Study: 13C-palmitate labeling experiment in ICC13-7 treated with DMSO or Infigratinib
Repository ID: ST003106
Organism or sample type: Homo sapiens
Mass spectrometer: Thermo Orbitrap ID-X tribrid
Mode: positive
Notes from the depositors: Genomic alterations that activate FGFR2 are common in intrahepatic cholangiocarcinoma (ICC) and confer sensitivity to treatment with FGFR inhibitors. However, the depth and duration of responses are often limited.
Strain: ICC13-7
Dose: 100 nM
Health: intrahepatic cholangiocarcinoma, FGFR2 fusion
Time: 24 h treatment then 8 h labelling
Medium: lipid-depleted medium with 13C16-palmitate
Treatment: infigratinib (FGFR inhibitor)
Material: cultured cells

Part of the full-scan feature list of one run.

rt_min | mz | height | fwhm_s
11.09 | 417.271 | 9.4e3 | 19
11.09 | 433.175 | 9.2e3 | 24
11.09 | 424.192 | 7.4e3 | 24
11.09 | 403.180 | 5.6e3 | 29
11.09 | 416.373 | 5.5e3 | 24
11.09 | 436.166 | 4.7e3 | 24
11.09 | 410.106 | 4.3e3 | 28
11.09 | 434.247 | 4.1e3 | 19
11.09 | 420.047 | 3.9e3 | 68
11.09 | 415.687 | 3.5e3 | 33
11.09 | 409.687 | 3.5e3 | 33
11.09 | 433.284 | 3.2e3 | 38
11.09 | 404.201 | 2.9e3 | 29
11.09 | 410.160 | 2.5e3 | 34
11.09 | 400.144 | 2.4e3 | 44
11.09 | 430.168 | 2.1e3 | 44
11.17 | 436.175 | 7.6e5 | 24
11.17 | 431.155 | 1.1e5 | 14
11.17 | 404.195 | 5.9e4 | 49
11.17 | 438.171 | 3.0e4 | 28
11.17 | 413.165 | 2.8e4 | 24
11.17 | 430.191 | 2.2e4 | 34
11.17 | 413.184 | 2.1e4 | 44
11.17 | 415.216 | 1.5e4 | 14
11.17 | 416.206 | 1.5e4 | 19
11.17 | 438.179 | 1.0e4 | 19
11.17 | 432.226 | 5.0e3 | 44
11.17 | 402.246 | 3.2e3 | 43
11.17 | 414.982 | 2.8e3 | 19
11.17 | 409.132 | 2.2e3 | 33
11.25 | 434.180 | 2.2e5 | 19
11.25 | 407.131 | 1.4e5 | 44
11.25 | 417.209 | 7.8e4 | 19
11.25 | 429.201 | 4.1e4 | 15
11.25 | 401.122 | 1.7e4 | 19
11.25 | 419.216 | 1.5e4 | 29
11.25 | 425.206 | 9.2e3 | 19
11.25 | 413.140 | 9.0e3 | 62
11.25 | 255.101 | 3.6e3 | 19
11.25 | 409.189 | 2.5e3 | 58
11.25 | 437.215 | 2.3e3 | 43
11.25 | 272.127 | 1.5e3 | 19
11.25 | 424.158 | 1.5e3 | 30
11.25 | 395.154 | 1.1e3 | 34
11.25 | 377.143 | 7.4e2 | 34
11.33 | 424.138 | 6.5e4 | 54
11.33 | 435.119 | 7.3e3 | 30
11.33 | 427.136 | 7.1e3 | 49
11.33 | 401.184 | 6.5e3 | 49
11.33 | 428.152 | 5.0e3 | 25
11.33 | 433.227 | 3.8e3 | 34
11.33 | 406.222 | 2.8e3 | 24
11.33 | 431.250 | 2.7e3 | 20
11.33 | 437.224 | 2.2e3 | 25
11.33 | 439.210 | 1.9e3 | 24
11.33 | 415.325 | 1.7e3 | 20
11.42 | 410.167 | 8.0e3 | 25
11.42 | 401.177 | 5.6e3 | 15
11.42 | 419.225 | 4.3e3 | 20
11.42 | 414.187 | 2.6e3 | 25
11.42 | 439.382 | 1.8e3 | 30
11.42 | 384.150 | 6.9e2 | 25
11.50 | 403.230 | 2.3e4 | 20
11.50 | 418.210 | 1.4e4 | 25
11.50 | 422.042 | 1.9e3 | 72
11.50 | 383.173 | 8.6e2 | 58
11.58 | 401.214 | 4.9e4 | 20
11.58 | 404.112 | 7.8e3 | 30
11.58 | 417.246 | 4.1e3 | 20
11.58 | 425.195 | 3.0e3 | 30
11.58 | 430.265 | 1.8e3 | 30
11.58 | 345.003 | 7.2e2 | 35
11.67 | 422.123 | 5.5e3 | 30
11.67 | 410.177 | 3.4e3 | 25
11.67 | 428.286 | 2.3e3 | 58
11.67 | 343.006 | 7.2e2 | 35
11.75 | 408.144 | 7.3e5 | 20
11.75 | 410.150 | 2.3e5 | 20
11.75 | 430.125 | 3.0e4 | 20
11.75 | 432.132 | 7.9e3 | 15
11.75 | 414.212 | 7.8e3 | 20
11.75 | 430.230 | 4.5e3 | 38
11.75 | 434.162 | 2.4e3 | 38
11.75 | 347.094 | 5.6e2 | 15
11.83 | 405.635 | 1.3e5 | 14
11.83 | 258.110 | 3.2e4 | 19
11.83 | 406.137 | 3.0e4 | 19
11.91 | 394.947 | 1.0e3 | 19
11.91 | 202.078 | 1.0e3 | 142
11.91 | 396.944 | 1.0e3 | 19
11.91 | 398.941 | 4.9e2 | 19
11.91 | 341.944 | 4.8e2 | 39
11.99 | 401.159 | 5.3e4 | 14
11.99 | 433.088 | 1.2e4 | 28
11.99 | 338.050 | 9.7e3 | 39
11.99 | 437.188 | 9.6e3 | 23
11.99 | 340.047 | 8.1e3 | 39
11.99 | 426.625 | 6.0e3 | 19
11.99 | 336.053 | 4.6e3 | 39
11.99 | 342.044 | 3.2e3 | 39
11.99 | 285.047 | 1.3e3 | 39
11.99 | 283.050 | 8.7e2 | 29
11.99 | 287.044 | 8.4e2 | 34
11.99 | 344.041 | 7.6e2 | 44
12.06 | 427.161 | 1.4e5 | 18
12.14 | 409.150 | 7.1e4 | 14
12.14 | 415.176 | 4.2e3 | 32
12.14 | 397.166 | 6.2e2 | 27
12.22 | 405.209 | 1.0e5 | 18
12.22 | 404.168 | 4.2e4 | 23
12.22 | 418.155 | 3.7e4 | 19
12.22 | 404.088 | 2.3e4 | 14
12.22 | 405.107 | 1.7e4 | 18
12.22 | 412.168 | 1.5e4 | 14
12.22 | 435.071 | 1.3e4 | 14
12.22 | 431.193 | 1.1e4 | 23
12.22 | 369.158 | 9.6e3 | 42
12.22 | 422.051 | 8.7e3 | 23
12.22 | 351.147 | 6.2e3 | 42
12.22 | 402.116 | 5.8e3 | 19
12.22 | 414.065 | 3.4e3 | 42
12.22 | 414.178 | 3.2e3 | 33
12.22 | 387.168 | 2.9e3 | 42
12.22 | 369.113 | 2.1e3 | 42
12.22 | 365.163 | 2.0e3 | 42
12.22 | 280.092 | 1.2e3 | 42
12.22 | 365.107 | 8.4e2 | 14
12.22 | 395.173 | 7.6e2 | 37
12.30 | 427.161 | 2.0e6 | 28
12.30 | 409.150 | 4.8e5 | 28
12.30 | 428.160 | 6.2e4 | 33
12.30 | 434.150 | 5.3e4 | 23
12.30 | 439.065 | 1.8e4 | 23
12.30 | 416.373 | 1.6e4 | 47
12.30 | 419.133 | 1.3e4 | 33
12.30 | 419.144 | 1.2e4 | 23
12.30 | 433.202 | 1.1e4 | 51
12.30 | 407.172 | 1.0e4 | 28
12.30 | 411.111 | 9.0e3 | 23
12.30 | 422.161 | 8.5e3 | 47
12.30 | 406.137 | 7.0e3 | 18
12.30 | 423.166 | 7.0e3 | 33
12.30 | 404.231 | 6.4e3 | 33
12.30 | 436.342 | 5.9e3 | 28
12.30 | 401.214 | 5.4e3 | 42
12.30 | 400.144 | 4.9e3 | 47
12.30 | 429.122 | 4.9e3 | 47
12.30 | 431.174 | 4.5e3 | 23
12.30 | 416.178 | 4.5e3 | 28
12.30 | 425.194 | 4.3e3 | 28
12.30 | 439.199 | 4.2e3 | 42
12.30 | 414.183 | 4.1e3 | 33
12.30 | 438.271 | 4.0e3 | 33
12.30 | 406.221 | 3.0e3 | 23
12.30 | 411.169 | 2.6e3 | 14
12.37 | 403.195 | 5.7e4 | 19
12.37 | 413.184 | 5.0e4 | 33
12.37 | 419.150 | 3.3e4 | 33
12.37 | 424.139 | 3.2e4 | 33
12.37 | 400.098 | 2.0e4 | 28
12.37 | 409.156 | 1.6e4 | 33
12.37 | 418.662 | 1.1e4 | 28
12.37 | 418.161 | 8.8e3 | 14
12.37 | 402.210 | 8.7e3 | 23
12.37 | 428.174 | 6.4e3 | 23
12.37 | 410.099 | 5.9e3 | 33
12.37 | 421.201 | 2.8e3 | 33
12.37 | 409.169 | 2.2e3 | 28
12.45 | 434.144 | 1.2e6 | 23
12.45 | 421.136 | 1.6e5 | 19
12.45 | 422.136 | 1.4e5 | 19
12.45 | 425.139 | 3.4e4 | 38
12.45 | 432.226 | 2.7e4 | 33
12.45 | 437.102 | 1.7e4 | 33
12.45 | 417.154 | 1.7e4 | 19
12.45 | 402.164 | 1.3e4 | 28
12.45 | 432.220 | 1.1e4 | 28
12.45 | 418.149 | 9.5e3 | 28
12.45 | 404.096 | 7.2e3 | 33
12.45 | 403.217 | 6.3e3 | 51
12.45 | 415.136 | 5.9e3 | 33
12.45 | 415.199 | 5.9e3 | 28
12.45 | 405.141 | 5.4e3 | 28
12.45 | 403.112 | 4.1e3 | 19
12.45 | 427.208 | 3.9e3 | 23
12.45 | 414.322 | 3.8e3 | 33
12.45 | 401.140 | 3.4e3 | 47
12.45 | 426.137 | 3.2e3 | 38
12.45 | 436.184 | 3.1e3 | 33
12.53 | 412.113 | 7.3e5 | 19
12.53 | 404.195 | 3.5e5 | 28
12.53 | 422.205 | 2.1e5 | 38
12.53 | 420.128 | 1.8e5 | 19
12.53 | 428.037 | 1.6e5 | 24
12.53 | 405.134 | 1.1e5 | 38
12.53 | 415.091 | 5.7e4 | 19
12.53 | 436.221 | 3.6e4 | 38
12.53 | 425.184 | 2.4e4 | 38
12.53 | 418.210 | 2.3e4 | 33
12.53 | 434.095 | 1.9e4 | 28
12.53 | 423.205 | 1.7e4 | 38
12.53 | 401.184 | 1.7e4 | 38
12.53 | 430.247 | 1.3e4 | 42
12.53 | 414.117 | 1.2e4 | 14
12.53 | 401.095 | 9.9e3 | 33
12.53 | 400.244 | 9.1e3 | 51
12.53 | 426.246 | 8.7e3 | 23
12.53 | 423.172 | 7.2e3 | 23
12.53 | 402.179 | 6.3e3 | 28
12.53 | 438.156 | 4.9e3 | 19
12.53 | 408.156 | 4.6e3 | 19
12.53 | 416.231 | 3.3e3 | 19
12.53 | 408.176 | 3.0e3 | 33
12.53 | 383.173 | 1.2e3 | 42
12.53 | 352.150 | 8.9e2 | 38
12.61 | 420.190 | 1.1e5 | 19
12.61 | 427.180 | 3.0e4 | 42
12.61 | 433.585 | 2.9e4 | 19
12.61 | 434.205 | 2.6e4 | 14
12.61 | 429.195 | 2.2e4 | 42
12.61 | 412.168 | 2.0e4 | 33
12.61 | 428.175 | 1.1e4 | 23
12.61 | 411.114 | 9.3e3 | 33
12.61 | 426.048 | 8.4e3 | 23
12.61 | 417.133 | 6.8e3 | 42
12.61 | 422.212 | 5.9e3 | 33
12.61 | 432.152 | 5.5e3 | 33
12.61 | 387.124 | 4.8e3 | 42
12.61 | 370.161 | 1.5e3 | 42
12.61 | 389.121 | 1.2e3 | 42
12.61 | 371.110 | 6.3e2 | 51
12.61 | 383.129 | 6.3e2 | 42
12.69 | 413.165 | 2.1e5 | 24
12.69 | 430.191 | 1.7e5 | 24
12.69 | 435.123 | 4.8e4 | 23
12.69 | 405.101 | 3.7e4 | 23
12.69 | 404.105 | 1.3e4 | 42
12.69 | 414.164 | 9.5e3 | 33
12.69 | 406.097 | 9.4e3 | 33
12.69 | 395.154 | 7.0e3 | 19
12.69 | 377.143 | 5.2e3 | 24
12.69 | 391.159 | 1.2e3 | 24
12.69 | 394.158 | 1.1e3 | 42
12.69 | 376.147 | 7.9e2 | 42
12.77 | 436.121 | 3.3e5 | 19
12.77 | 418.110 | 1.2e5 | 19
12.77 | 404.112 | 4.2e4 | 19
12.77 | 427.151 | 3.5e4 | 19
12.77 | 404.036 | 3.1e4 | 18
12.77 | 423.110 | 1.5e4 | 19
12.77 | 415.124 | 1.1e4 | 18
12.77 | 439.141 | 7.4e3 | 23
12.77 | 411.130 | 6.0e3 | 47
12.77 | 413.080 | 5.4e3 | 18
12.77 | 402.097 | 3.7e3 | 23
12.77 | 412.097 | 3.4e3 | 23
12.77 | 434.169 | 2.9e3 | 28
12.84 | 431.119 | 8.7e6 | 18
12.84 | 439.105 | 3.1e6 | 14
12.84 | 438.109 | 4.7e5 | 18
12.84 | 420.099 | 3.3e5 | 18
12.84 | 419.103 | 5.6e4 | 28
12.84 | 419.036 | 5.1e4 | 18
12.84 | 401.063 | 4.8e4 | 18
12.84 | 432.116 | 3.5e4 | 14
12.84 | 403.070 | 2.8e4 | 18
12.84 | 435.128 | 2.6e4 | 23
12.84 | 435.137 | 2.2e4 | 18
12.84 | 421.043 | 2.0e4 | 14
12.84 | 437.135 | 1.6e4 | 23
12.84 | 407.080 | 1.4e4 | 18
12.84 | 427.052 | 1.4e4 | 18
12.84 | 407.106 | 1.2e4 | 14
12.84 | 216.063 | 1.0e4 | 18
12.84 | 406.032 | 9.3e3 | 18
12.84 | 409.113 | 7.1e3 | 18
12.84 | 409.087 | 6.4e3 | 23
12.84 | 410.124 | 5.8e3 | 18
12.92 | 415.109 | 2.0e4 | 18
12.92 | 437.091 | 1.9e4 | 14
12.92 | 437.113 | 1.1e4 | 28
12.92 | 417.097 | 7.9e3 | 32
12.92 | 400.138 | 7.8e3 | 32
12.92 | 430.109 | 6.0e3 | 18
12.92 | 415.156 | 5.6e3 | 23
12.99 | 403.182 | 2.0e4 | 42
12.99 | 406.000 | 1.9e4 | 28
12.99 | 433.065 | 1.8e4 | 14
12.99 | 437.167 | 7.8e3 | 28
12.99 | 432.069 | 7.7e3 | 14
12.99 | 405.004 | 7.1e3 | 14
12.99 | 419.996 | 6.7e3 | 28
12.99 | 424.011 | 3.7e3 | 28
13.07 | 418.074 | 5.8e3 | 23
13.07 | 426.154 | 4.1e3 | 42
13.07 | 435.982 | 2.3e3 | 18
13.07 | 422.095 | 2.0e3 | 18
13.07 | 432.245 | 1.8e3 | 28
13.07 | 420.170 | 1.3e3 | 33
13.07 | 369.113 | 8.0e2 | 37
13.15 | 400.024 | 5.8e3 | 18
13.15 | 418.204 | 4.8e3 | 46
13.15 | 435.022 | 2.3e3 | 37
13.15 | 436.248 | 2.0e3 | 33
13.15 | 429.096 | 1.9e3 | 18
13.15 | 406.077 | 1.7e3 | 18
13.15 | 432.388 | 1.6e3 | 18
13.15 | 412.306 | 1.3e3 | 23
13.15 | 402.161 | 1.3e3 | 18
13.15 | 202.078 | 1.0e3 | 37
13.15 | 400.127 | 8.4e2 | 23
13.22 | 421.111 | 9.7e3 | 24
13.22 | 406.119 | 7.8e3 | 24
13.22 | 409.214 | 2.4e3 | 23
13.22 | 435.174 | 2.1e3 | 24
13.22 | 417.957 | 1.8e3 | 28
13.22 | 428.249 | 1.8e3 | 37
13.22 | 431.250 | 1.6e3 | 33
13.30 | 406.128 | 3.2e5 | 19
13.30 | 407.115 | 2.9e4 | 24
13.30 | 428.176 | 2.5e4 | 19
13.30 | 410.141 | 2.1e4 | 24
13.30 | 409.104 | 1.9e4 | 19
13.30 | 432.013 | 1.8e4 | 24
13.30 | 432.220 | 1.3e4 | 28
13.30 | 436.028 | 1.0e4 | 19
13.30 | 431.017 | 8.7e3 | 24
13.30 | 410.031 | 8.4e3 | 24
13.30 | 435.031 | 8.0e3 | 33
13.30 | 419.086 | 6.8e3 | 24
13.30 | 415.138 | 6.2e3 | 14
13.30 | 418.146 | 5.9e3 | 19
13.30 | 402.057 | 5.8e3 | 28
13.30 | 409.988 | 5.1e3 | 24
13.30 | 409.035 | 4.8e3 | 24
13.30 | 407.138 | 3.8e3 | 24
13.30 | 410.130 | 3.6e3 | 19
13.30 | 438.172 | 3.5e3 | 24
13.30 | 400.132 | 1.7e3 | 19
13.30 | 439.382 | 1.5e3 | 57
13.30 | 430.265 | 1.4e3 | 37
13.30 | 430.230 | 1.2e3 | 33
13.30 | 388.006 | 5.7e2 | 28
13.38 | 427.106 | 1.3e5 | 24
13.38 | 437.143 | 6.8e4 | 24
13.38 | 419.132 | 5.8e4 | 24
13.38 | 420.163 | 5.1e4 | 24
13.38 | 436.146 | 3.2e4 | 24
13.38 | 418.136 | 2.9e4 | 24
13.38 | 404.178 | 2.6e4 | 19
13.38 | 418.127 | 2.4e4 | 28
13.38 | 405.086 | 2.2e4 | 24
13.38 | 430.127 | 1.7e4 | 47
13.38 | 414.114 | 1.3e4 | 19
13.38 | 412.107 | 1.1e4 | 19
13.38 | 411.103 | 1.1e4 | 24
13.38 | 401.116 | 1.1e4 | 28
13.38 | 429.131 | 1.0e4 | 42
13.38 | 423.097 | 6.3e3 | 28
13.38 | 406.112 | 5.6e3 | 24
13.38 | 432.143 | 5.3e3 | 19
13.38 | 377.143 | 3.2e3 | 37
13.38 | 417.150 | 2.7e3 | 24
13.38 | 417.139 | 2.6e3 | 43
13.38 | 412.608 | 2.4e3 | 14
13.38 | 410.100 | 2.3e3 | 33
13.38 | 413.087 | 2.0e3 | 48
13.38 | 351.147 | 2.0e3 | 37
13.38 | 406.069 | 1.9e3 | 38
13.38 | 421.982 | 1.8e3 | 28
13.38 | 403.233 | 1.0e3 | 37
13.46 | 431.073 | 3.8e5 | 19
13.46 | 428.149 | 1.0e4 | 19
13.46 | 308.064 | 7.8e3 | 19
13.46 | 425.071 | 5.7e3 | 24
13.46 | 432.070 | 4.9e3 | 19
13.46 | 405.095 | 3.7e3 | 19
13.46 | 403.101 | 2.4e3 | 43
13.46 | 420.153 | 2.0e3 | 62
13.46 | 414.187 | 1.9e3 | 62
13.54 | 422.036 | 7.9e4 | 19
13.54 | 426.991 | 2.5e4 | 19
13.54 | 406.013 | 2.3e4 | 19
13.54 | 438.130 | 1.8e4 | 24
13.54 | 405.016 | 6.7e3 | 19
13.54 | 404.082 | 5.8e3 | 28
13.54 | 418.247 | 2.2e3 | 24
13.54 | 438.342 | 1.8e3 | 33
13.54 | 202.078 | 8.7e2 | 38
13.62 | 414.161 | 8.4e3 | 23
13.62 | 437.224 | 4.4e3 | 19
13.62 | 415.088 | 4.0e3 | 14
13.62 | 411.120 | 2.3e3 | 43
13.69 | 423.079 | 3.7e6 | 19
13.69 | 417.091 | 2.6e5 | 24
13.69 | 405.068 | 7.4e4 | 14
13.69 | 424.076 | 6.5e4 | 19
13.69 | 406.104 | 5.8e4 | 19
13.69 | 403.095 | 3.2e4 | 19
13.69 | 433.056 | 3.0e4 | 24
